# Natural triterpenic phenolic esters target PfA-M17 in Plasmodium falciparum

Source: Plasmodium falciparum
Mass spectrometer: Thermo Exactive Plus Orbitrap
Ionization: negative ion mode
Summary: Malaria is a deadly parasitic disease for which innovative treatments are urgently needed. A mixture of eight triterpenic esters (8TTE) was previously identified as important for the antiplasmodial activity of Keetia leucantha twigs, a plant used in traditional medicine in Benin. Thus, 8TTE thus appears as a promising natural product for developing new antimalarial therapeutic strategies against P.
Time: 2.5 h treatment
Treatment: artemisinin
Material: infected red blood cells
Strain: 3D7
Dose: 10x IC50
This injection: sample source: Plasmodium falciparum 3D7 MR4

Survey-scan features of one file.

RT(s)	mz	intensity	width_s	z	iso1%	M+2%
69	305.028	1.3e6	10	-	-	-
70	797.037	3.4e6	18	1	22	-
70	140.970	1.3e6	7	1	5	-
70	140.778	5.4e5	8	-	-	-
70	141.006	5.4e5	6	-	-	-
70	756.035	1.3e6	13	1	20	-
70	674.033	6.3e5	11	2	44	-
70	797.538	6.1e5	11	2	127	-
70	119.034	5.0e5	11	-	-	-
70	715.536	4.5e5	11	-	-	-
70	764.524	4.1e5	11	1	24	-
71	251.050	4.7e5	20	1	13	-
71	169.047	1.7e6	5	1	8	-
71	682.020	4.3e5	9	2	58	-
71	333.052	3.9e5	13	-	-	-
72	731.008	3.7e6	10	1	19	-
72	173.103	1.3e6	3	-	-	-
72	723.021	8.9e5	11	-	-	-
72	500.974	7.3e5	8	1	21	14
72	756.537	5.1e5	14	2	49	-
73	764.022	8.8e5	13	1	33	-
73	582.977	8.5e5	8	1	18	16
73	418.972	7.1e5	7	-	-	-
73	336.969	5.7e5	6	-	-	-
73	127.001	4.4e5	10	-	-	-
73	664.979	7.9e5	8	1	21	-
73	746.982	5.6e5	10	-	-	-
73	772.009	4.2e5	9	-	-	-
74	184.058	8.3e5	3	-	-	-
74	102.055	4.8e5	5	-	-	-
75	173.103	2.7e6	3	1	7	-
75	236.064	1.3e6	5	-	-	-
75	201.024	9.1e5	2	1	12	15
75	145.061	3.0e6	2	-	-	-
75	217.002	2.1e6	3	1	7	-
75	131.045	1.9e6	2	-	-	-
75	255.106	1.3e6	5	1	8	-
75	299.004	1.2e6	3	1	8	-
75	283.027	1.0e6	3	-	-	-
75	381.007	7.5e5	2	1	12	-
75	337.109	6.4e5	3	-	-	-
75	365.029	6.2e5	3	1	11	-
75	463.010	5.6e5	2	-	-	-
76	154.061	2.0e6	5	1	7	-
76	295.051	9.1e5	3	-	-	-
76	268.040	8.5e5	3	1	7	-
76	377.053	5.4e5	2	-	-	-
76	238.029	5.3e5	3	-	-	-
76	350.043	5.3e5	2	-	-	-
76	320.032	5.1e5	2	-	-	-
76	473.071	3.8e5	3	-	-	-
77	186.037	3.6e6	3	1	5	-
77	213.048	2.9e6	3	1	7	-
77	156.027	2.0e6	3	-	-	-
77	309.066	1.9e6	2	1	11	-
77	113.035	1.0e6	2	1	4	-
77	170.042	1.0e6	3	-	-	-
77	391.069	9.4e5	3	-	-	-
77	483.098	6.0e5	3	-	-	-
77	193.064	4.7e5	4	-	-	-
77	104.035	3.0e6	3	1	4	-
77	401.095	1.7e6	2	1	12	-
77	321.078	1.7e6	3	1	12	-
77	127.051	1.3e6	2	1	5	-
77	89.024	1.3e6	2	-	-	-
77	161.044	1.3e6	2	-	-	-
77	119.034	1.2e6	2	-	-	-
77	263.096	1.0e6	3	1	16	-
77	239.015	1.0e6	4	1	6	10
77	313.111	7.1e5	2	-	-	-
77	200.053	6.5e5	2	-	-	-
77	272.085	6.4e5	2	-	-	-
77	101.024	4.8e5	2	-	-	-
77	299.095	4.7e5	2	-	-	-
77	487.143	3.9e5	2	-	-	-
78	405.140	2.4e6	3	1	12	-
78	155.001	2.1e6	3	1	2	4
78	298.112	2.1e6	3	1	12	-
78	311.108	1.9e6	3	1	13	-
78	113.024	1.7e6	3	-	-	-
78	268.102	1.3e6	2	1	10	-
78	254.087	1.0e6	3	-	-	-
78	364.114	8.7e5	2	-	-	-
78	391.125	7.5e5	3	-	-	-
78	215.031	5.3e5	2	-	-	-
78	237.116	5.2e5	3	-	-	-
78	291.129	4.3e5	2	-	-	-
78	334.103	3.7e5	3	-	-	-
78	369.143	1.4e6	4	1	12	5
78	238.090	1.2e6	3	-	-	-
78	128.035	5.0e5	5	-	-	-
79	237.095	3.3e6	12	1	10	-
79	333.077	1.7e6	5	1	9	7
79	149.044	5.0e5	3	-	-	-
79	130.050	2.6e6	3	1	7	-
79	119.034	2.5e6	3	1	8	3
79	237.099	1.0e6	7	-	-	-
79	735.267	1.0e6	6	1	25	12
79	237.082	9.8e5	5	-	-	-
79	88.040	7.2e5	5	-	-	-
79	417.137	6.8e5	2	-	-	-
81	161.044	3.4e6	5	-	-	-
81	113.024	2.0e6	3	1	6	-
81	713.285	1.8e6	6	1	25	9
81	101.024	1.4e6	7	1	5	-
81	146.064	9.3e5	2	-	-	-
81	149.044	5.9e5	5	-	-	-
81	236.571	4.3e5	5	-	-	-
81	310.113	4.1e5	7	1	15	-
81	119.034	2.9e6	2	1	7	3
81	238.088	1.8e6	9	-	-	-
81	118.050	1.3e6	5	-	-	-
82	89.024	4.0e6	9	1	3	-
82	113.024	2.1e6	6	1	6	-
82	101.024	1.4e6	3	1	4	-
82	359.117	1.2e6	6	1	15	-
82	168.042	6.6e5	2	-	-	-
83	161.044	3.1e6	6	1	7	-
83	143.034	2.2e6	7	1	8	-
83	131.034	7.8e5	8	1	9	-
83	155.001	6.2e5	2	-	-	-
83	237.128	4.8e5	7	-	-	-
83	237.118	4.3e5	3	-	-	-
83	180.058	1.7e6	6	1	3	-
84	140.011	1.8e6	2	-	-	-
84	114.055	1.5e6	2	-	-	-
85	215.032	8.2e5	9	-	-	-
86	114.055	2.3e6	8	1	6	-
86	658.253	1.3e6	7	1	25	10
86	131.045	7.8e5	2	-	-	-
86	600.218	6.2e5	7	1	19	-
86	237.085	2.0e6	4	-	-	-
86	422.141	1.7e6	9	1	14	4
86	294.118	5.8e5	10	1	16	-
86	328.126	4.1e5	9	1	12	-
86	242.072	3.9e5	3	-	-	-
87	169.045	4.5e5	10	-	-	-
87	320.073	1.5e6	9	-	-	-
87	297.120	4.1e5	7	1	11	-
88	378.108	2.5e6	9	1	10	5
88	215.032	8.4e5	8	-	-	-
88	561.173	4.4e5	8	1	20	6
89	425.144	1.3e6	12	1	11	-
89	603.220	5.5e5	9	1	17	-
89	101.024	5.3e5	5	-	-	-
89	323.076	1.7e6	12	-	-	-
89	272.089	4.6e5	12	1	8	-
90	156.990	4.3e5	5	-	-	-
92	502.158	4.0e5	13	1	22	-
93	222.014	8.8e5	5	-	-	-
94	174.956	3.8e5	2	-	-	-
94	116.928	5.4e5	14	-	-	-
96	222.014	1.1e6	10	-	-	-
96	324.081	1.5e6	15	1	10	2
99	296.133	1.3e6	6	1	12	2
99	299.136	1.3e6	6	1	12	-
100	280.076	6.5e5	8	1	9	-
100	255.131	6.4e5	5	1	12	-
100	376.150	3.9e5	7	1	14	-
103	128.071	9.3e5	2	-	-	-
103	223.019	3.3e6	56	1	7	-
103	156.990	9.7e5	19	-	-	-
103	211.000	3.9e5	8	1	7	-
104	87.044	4.2e6	2	-	-	-
104	116.928	7.3e5	13	-	-	-
105	128.071	1.3e6	5	1	7	-
108	155.001	6.0e5	22	-	-	-
112	415.181	1.5e6	9	1	19	2
114	116.928	9.0e5	2	-	-	-
114	87.044	4.2e6	2	-	-	-
116	142.019	6.5e5	7	-	-	-
116	168.066	1.2e6	14	1	9	-
116	116.928	9.5e5	2	-	-	-
119	148.043	1.7e6	2	1	3	-
122	87.045	4.3e6	2	-	-	-
123	230.045	3.1e6	7	1	8	5
123	312.048	5.9e5	7	1	10	4
124	116.928	1.1e6	2	-	-	-
125	87.044	4.2e6	8	-	-	-
126	149.046	4.7e5	4	-	-	-
127	87.044	4.1e6	4	-	-	-
129	156.990	7.4e5	21	-	-	-
130	116.928	1.2e6	4	-	-	-
135	116.928	1.3e6	4	-	-	-
135	87.044	4.2e6	2	-	-	-
137	217.002	1.7e6	68	-	-	-
137	305.021	1.2e6	49	1	10	-
137	96.969	3.8e5	14	-	-	-
137	116.928	1.3e6	4	-	-	-
139	116.928	1.3e6	3	-	-	-
139	201.024	4.9e5	52	-	-	-
139	299.004	4.3e5	49	-	-	-
140	142.019	6.4e5	8	-	-	-
142	87.045	4.2e6	2	-	-	-
145	87.044	4.1e6	5	-	-	-
147	116.928	1.3e6	5	-	-	-
147	130.086	5.7e5	2	-	-	-
148	335.088	8.8e5	5	1	12	4
151	387.115	1.4e6	27	-	-	-
152	294.092	7.9e5	20	-	-	-
